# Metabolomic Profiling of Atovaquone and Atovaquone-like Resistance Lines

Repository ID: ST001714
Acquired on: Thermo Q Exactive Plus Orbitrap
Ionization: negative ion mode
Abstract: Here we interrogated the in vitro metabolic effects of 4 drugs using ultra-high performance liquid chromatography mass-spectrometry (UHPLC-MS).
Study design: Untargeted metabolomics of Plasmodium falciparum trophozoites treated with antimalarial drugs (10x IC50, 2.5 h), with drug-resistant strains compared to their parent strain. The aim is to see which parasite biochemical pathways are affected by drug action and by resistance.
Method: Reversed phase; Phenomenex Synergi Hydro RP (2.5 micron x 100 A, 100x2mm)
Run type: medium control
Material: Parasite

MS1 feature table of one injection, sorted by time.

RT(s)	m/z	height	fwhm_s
1206	281.223	1.1e5	10
1206	344.264	9.3e4	8
1207	413.104	5.5e5	6
1207	377.258	1.9e5	7
1207	371.255	1.3e5	11
1208	457.401	4.1e5	12
1208	272.223	4.0e5	7
1208	353.281	3.9e5	11
1208	401.302	3.7e5	8
1208	371.292	2.7e5	14
1208	381.276	1.8e5	8
1208	473.125	1.7e5	6
1208	441.297	1.4e5	7
1208	433.357	1.4e5	8
1208	449.302	1.3e5	18
1208	449.080	1.3e5	6
1209	438.359	6.2e5	8
1209	485.233	1.8e5	7
1209	416.277	1.3e5	7
1209	417.253	8.8e4	8
1209	322.239	8.5e4	14
1210	361.250	1.1e5	7
1210	444.308	9.5e4	9
1210	396.276	2.0e5	9
1210	418.292	1.4e5	7
1210	487.248	1.4e5	7
1210	334.239	1.3e5	11
1210	355.297	1.0e5	14
1210	556.470	9.5e4	11
1210	420.264	9.4e4	9
1212	443.386	1.4e5	13
1212	346.260	6.6e5	6
1212	465.334	1.4e5	18
1212	384.232	9.1e4	5
1212	408.276	8.8e4	7
1213	270.208	6.0e5	6
1213	262.181	1.4e5	5
1213	376.232	1.2e5	5
1213	466.365	9.5e4	6
1213	423.323	6.2e5	8
1214	399.287	3.7e5	8
1215	471.381	2.5e5	8
1215	437.339	1.6e5	9
1215	447.336	1.6e5	7
1215	335.211	1.7e5	12
1216	694.958	2.2e5	6
1216	375.266	1.5e5	7
1218	568.543	6.6e5	9
1218	405.314	1.2e5	17
1218	297.153	1.2e5	9
1219	393.349	3.9e5	7
1219	340.213	2.7e5	7
1219	280.192	2.1e5	8
1220	302.234	5.7e5	6
1220	415.355	2.9e5	7
1220	408.259	1.0e5	7
1220	433.308	8.9e4	7
1221	425.339	5.4e5	7
1221	561.446	2.0e5	14
1221	378.229	1.0e5	7
1221	359.256	3.2e5	6
1221	517.439	2.0e5	13
1223	481.401	4.0e5	8
1223	269.212	2.6e5	9
1223	254.249	1.6e5	6
1223	560.450	1.1e5	14
1224	357.276	3.9e5	12
1224	477.334	9.4e4	16
1225	411.323	1.4e5	12
1226	298.203	2.3e5	7
1226	401.258	2.8e5	7
1227	427.282	1.8e5	9
1228	309.174	2.5e5	6
1228	355.297	2.2e5	10
1228	385.344	1.8e5	6
1229	328.250	3.1e5	7
1231	391.275	4.7e5	7
1231	361.263	3.3e5	6
1231	386.292	4.1e5	6
1231	421.308	2.4e5	6
1231	325.286	2.0e5	6
1231	412.271	1.3e5	7
1231	330.229	1.2e5	13
1231	473.396	1.0e5	23
1232	376.323	1.6e5	8
1232	431.341	1.3e5	12
1232	744.954	1.1e5	5
1232	279.164	9.3e4	6
1232	271.228	2.0e5	9
1232	337.286	8.5e4	8
1233	415.354	3.9e5	9
1234	419.292	1.3e5	26
1236	365.281	1.9e5	7
1236	311.169	4.0e5	8
1236	441.334	2.3e5	9
1236	451.355	1.3e5	7
1236	467.349	1.2e5	26
1236	361.271	9.9e4	9
1236	498.428	9.0e4	27
1236	466.365	8.9e4	6
1237	269.224	3.0e5	7
1237	353.201	1.5e5	5
1237	293.187	2.4e5	6
1238	449.303	3.1e5	6
1238	345.276	1.6e5	7
1238	485.279	9.4e4	6
1239	457.402	4.8e5	8
1239	399.359	2.2e5	11
1239	433.357	2.1e5	9
1239	397.380	1.2e5	9
1240	359.256	1.8e5	7
1242	296.223	2.5e5	7
1242	447.336	9.6e4	9
1242	475.262	2.1e5	6
1242	428.313	1.5e5	11
1243	258.207	1.7e5	7
1244	481.401	2.2e5	12
1245	433.309	2.8e5	7
1246	477.316	4.9e5	6
1246	429.334	4.7e5	11
1246	476.320	2.5e5	6
1246	421.380	2.0e5	15
1246	334.239	1.5e5	7
1246	336.219	1.2e5	6
1246	453.296	1.0e5	6
1246	405.290	9.7e4	11
1246	342.265	9.7e4	7
1246	407.269	9.1e4	7
1246	428.350	3.5e5	7
1246	390.248	2.0e5	5
1246	389.252	1.1e5	5
1246	404.305	1.1e5	6
1247	443.386	4.7e5	7
1247	357.276	1.2e5	7
1247	368.329	8.4e4	6
1248	596.574	5.5e5	7
1248	250.145	3.8e5	6
1248	702.598	1.1e5	7
1248	483.381	9.1e4	8
1248	417.323	8.5e4	30
1251	400.307	4.0e5	7
1251	376.263	9.7e4	7
1251	392.292	4.8e5	52
1251	354.265	1.7e5	11
1252	415.354	3.8e5	6
1252	512.443	2.3e5	16
1252	429.370	1.7e5	8
1252	293.179	3.7e5	6
1254	325.185	4.3e5	11
1254	320.200	1.7e5	7
1254	389.264	1.6e5	9
1254	345.256	1.6e5	6
1254	330.229	1.5e5	6
1254	568.470	1.2e5	5
1254	372.276	8.7e4	7
1257	397.307	2.3e5	8
1257	339.302	1.3e5	7
1257	269.212	9.9e4	7
1259	653.302	2.7e5	6
1259	432.385	1.9e5	7
1259	270.208	1.2e5	6
1259	745.650	1.0e5	7
1260	519.399	4.9e5	6
1260	518.403	2.4e5	7
1260	475.393	2.4e5	8
1260	449.352	8.7e4	10
1261	331.268	1.4e5	39
1261	317.251	1.3e5	10
1261	610.590	1.1e5	10
1261	367.245	1.0e5	70
1261	471.417	9.7e4	13
1261	337.236	8.8e4	9
1261	431.341	8.4e4	9
1264	376.263	4.6e5	5
1264	493.329	2.4e5	6
1264	361.250	1.5e5	6
1264	469.284	1.2e5	5
1264	281.174	1.1e5	5
1264	443.386	5.0e5	6
1264	299.234	3.1e5	5
1264	469.365	1.6e5	13
1264	433.308	1.3e5	10
1264	469.401	1.2e5	11
1264	271.228	1.1e5	6
1267	378.248	2.9e5	6
1267	528.475	1.5e5	9
1267	377.252	1.5e5	6
1268	371.292	4.2e5	7
1268	334.241	1.4e5	7
1269	453.334	9.1e4	8
1269	568.506	3.0e5	15
1270	290.176	1.7e5	6
1270	319.228	1.0e5	11
1271	427.318	1.2e5	13
1272	475.392	4.9e5	8
1272	519.399	4.1e5	8
1272	455.386	2.6e5	25
1272	518.403	2.0e5	8
1272	297.244	1.7e5	8
1272	337.206	1.6e5	6
